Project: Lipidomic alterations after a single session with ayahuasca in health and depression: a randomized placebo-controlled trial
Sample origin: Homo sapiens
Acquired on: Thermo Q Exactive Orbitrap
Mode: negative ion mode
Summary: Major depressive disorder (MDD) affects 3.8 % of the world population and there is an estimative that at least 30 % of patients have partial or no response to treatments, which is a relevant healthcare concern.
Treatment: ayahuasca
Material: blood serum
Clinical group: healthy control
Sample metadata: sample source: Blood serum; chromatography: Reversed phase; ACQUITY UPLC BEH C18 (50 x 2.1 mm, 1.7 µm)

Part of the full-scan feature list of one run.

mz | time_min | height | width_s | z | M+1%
403.1967 | 0.07 | 1.0e5 | 19 | - | -
294.1792 | 0.11 | 1.0e5 | 20 | - | -
245.1393 | 0.11 | 7.6e4 | 6 | - | -
330.8418 | 0.12 | 9.5e4 | 5 | - | -
233.0302 | 0.12 | 9.3e4 | 9 | - | -
563.9964 | 0.12 | 9.3e4 | 8 | - | -
126.9956 | 0.12 | 9.1e4 | 7 | - | -
471.1177 | 0.13 | 1.7e5 | 7 | - | -
177.0403 | 0.13 | 1.7e5 | 19 | - | -
339.3266 | 0.13 | 1.0e5 | 4 | - | -
199.0069 | 0.13 | 9.2e4 | 8 | - | -
325.3111 | 0.13 | 9.1e4 | 3 | - | -
579.5351 | 0.14 | 1.3e5 | 5 | - | -
591.1420 | 0.14 | 1.2e5 | 7 | - | -
504.8572 | 0.14 | 1.2e5 | 15 | - | -
467.3084 | 0.14 | 9.4e4 | 4 | - | -
309.1733 | 0.14 | 8.1e4 | 7 | - | -
208.0154 | 0.14 | 7.6e4 | 4 | - | -
340.9305 | 0.16 | 3.8e5 | 5 | - | -
174.9374 | 0.16 | 2.2e5 | 7 | - | -
418.9075 | 0.16 | 1.9e5 | 4 | - | -
191.0197 | 0.16 | 1.8e5 | 9 | - | -
262.9533 | 0.16 | 1.7e5 | 4 | - | -
235.0458 | 0.16 | 8.2e4 | 9 | - | -
253.9142 | 0.16 | 7.1e4 | 3 | - | -
216.9092 | 0.17 | 2.6e5 | 6 | - | -
208.9450 | 0.17 | 2.5e5 | 12 | - | -
208.9243 | 0.17 | 2.2e5 | 15 | - | -
163.0247 | 0.17 | 1.8e5 | 9 | - | -
205.0353 | 0.17 | 1.4e5 | 12 | - | -
203.0194 | 0.17 | 1.0e5 | 11 | - | -
115.0037 | 0.17 | 9.6e4 | 11 | - | -
108.9965 | 0.17 | 9.1e4 | 11 | - | -
185.0454 | 0.17 | 8.9e4 | 9 | - | -
165.0407 | 0.17 | 8.7e4 | 23 | - | -
472.8072 | 0.17 | 7.1e4 | 5 | - | -
377.9336 | 0.18 | 1.7e5 | 18 | - | -
341.1958 | 0.18 | 1.1e5 | 20 | - | -
142.0121 | 0.18 | 8.8e4 | 3 | - | -
213.1132 | 0.18 | 7.9e4 | 9 | - | -
